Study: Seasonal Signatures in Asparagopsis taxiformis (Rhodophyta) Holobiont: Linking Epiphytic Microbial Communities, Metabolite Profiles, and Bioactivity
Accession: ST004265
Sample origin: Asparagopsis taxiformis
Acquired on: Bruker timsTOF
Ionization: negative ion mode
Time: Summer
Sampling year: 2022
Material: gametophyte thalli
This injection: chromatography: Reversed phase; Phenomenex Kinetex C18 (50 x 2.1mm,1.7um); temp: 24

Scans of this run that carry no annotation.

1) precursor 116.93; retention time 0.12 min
100.93 (26%) / 116.93 (100%)

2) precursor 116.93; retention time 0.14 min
100.93 (57%) / 116.93 (100%)

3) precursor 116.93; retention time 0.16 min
100.93 (30%) / 116.93 (100%)

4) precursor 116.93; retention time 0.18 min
100.93 (100%) / 116.93 (50%)

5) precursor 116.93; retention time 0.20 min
100.93 (94%) / 116.93 (100%)

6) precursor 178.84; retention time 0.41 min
178.84 (100%)

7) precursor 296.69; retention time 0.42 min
296.69 (100%)

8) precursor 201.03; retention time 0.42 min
113.05 (26%) / 157.04 (100%)

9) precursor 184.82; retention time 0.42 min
184.82 (100%)

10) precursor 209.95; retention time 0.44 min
124.99 (5%) / 127.00 (5%) / 163.96 (85%) / 164.95 (8%) / 164.96 (19%)
165.96 (4%) / 199.05 (9%) / 209.85 (4%) / 209.95 (100%)

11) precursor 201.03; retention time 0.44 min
113.05 (20%) / 157.04 (100%) / 159.01 (9%)

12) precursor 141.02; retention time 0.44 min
140.87 (100%)

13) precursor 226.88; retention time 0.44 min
124.99 (98%) / 125.99 (38%) / 226.88 (100%)

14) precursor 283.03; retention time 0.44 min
157.04 (30%) / 158.04 (3%) / 180.83 (15%) / 182.82 (10%) / 201.03 (100%)
202.03 (15%)

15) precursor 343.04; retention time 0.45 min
157.04 (13%) / 180.83 (30%) / 182.83 (7%) / 201.02 (100%) / 202.03 (17%)
203.02 (6%) / 240.83 (8%) / 242.84 (5%)

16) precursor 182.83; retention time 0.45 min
180.83 (62%) / 182.82 (100%)

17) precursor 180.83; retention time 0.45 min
162.84 (13%) / 180.83 (100%)

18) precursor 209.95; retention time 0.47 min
103.98 (5%) / 125.99 (9%) / 126.90 (18%) / 163.96 (100%) / 164.97 (5%)
209.95 (78%)

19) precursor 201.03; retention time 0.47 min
157.03 (100%)

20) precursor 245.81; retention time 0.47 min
126.91 (25%) / 129.04 (19%) / 162.92 (20%) / 245.81 (100%)

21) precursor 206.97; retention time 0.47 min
110.98 (58%) / 124.99 (100%)

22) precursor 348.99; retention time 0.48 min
126.91 (8%) / 163.90 (22%) / 164.96 (4%) / 173.03 (5%) / 182.82 (12%)
184.82 (16%) / 198.95 (4%) / 206.98 (100%) / 207.98 (14%) / 208.96 (5%)
208.97 (6%) / 244.83 (9%) / 245.81 (10%) / 288.73 (5%)

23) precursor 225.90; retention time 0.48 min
124.99 (100%) / 180.88 (22%)

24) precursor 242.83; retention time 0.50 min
160.92 (100%) / 196.85 (63%) / 198.85 (69%)

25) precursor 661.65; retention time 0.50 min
165.89 (47%) / 180.83 (55%) / 182.83 (100%) / 223.90 (31%) / 226.88 (34%)
228.81 (40%) / 268.92 (28%) / 318.75 (33%) / 320.74 (29%) / 362.80 (81%)
363.82 (28%) / 364.80 (47%) / 379.73 (49%) / 381.72 (55%) / 382.72 (28%)
383.72 (46%) / 384.73 (30%) / 499.07 (31%) / 515.64 (28%) / 517.64 (61%)
518.99 (32%) / 519.64 (40%) / 540.88 (40%)

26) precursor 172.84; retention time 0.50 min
121.63 (3%) / 128.89 (100%) / 129.14 (2%) / 129.90 (2%) / 129.99 (3%)
172.84 (73%) / 173.24 (2%)

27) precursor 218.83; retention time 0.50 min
126.91 (11%) / 172.84 (3%) / 174.84 (100%)

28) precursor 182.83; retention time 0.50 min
123.03 (9%) / 182.82 (100%)

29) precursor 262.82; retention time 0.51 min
126.91 (100%) / 218.83 (48%) / 220.83 (7%)

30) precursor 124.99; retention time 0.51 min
106.98 (27%) / 124.99 (100%)
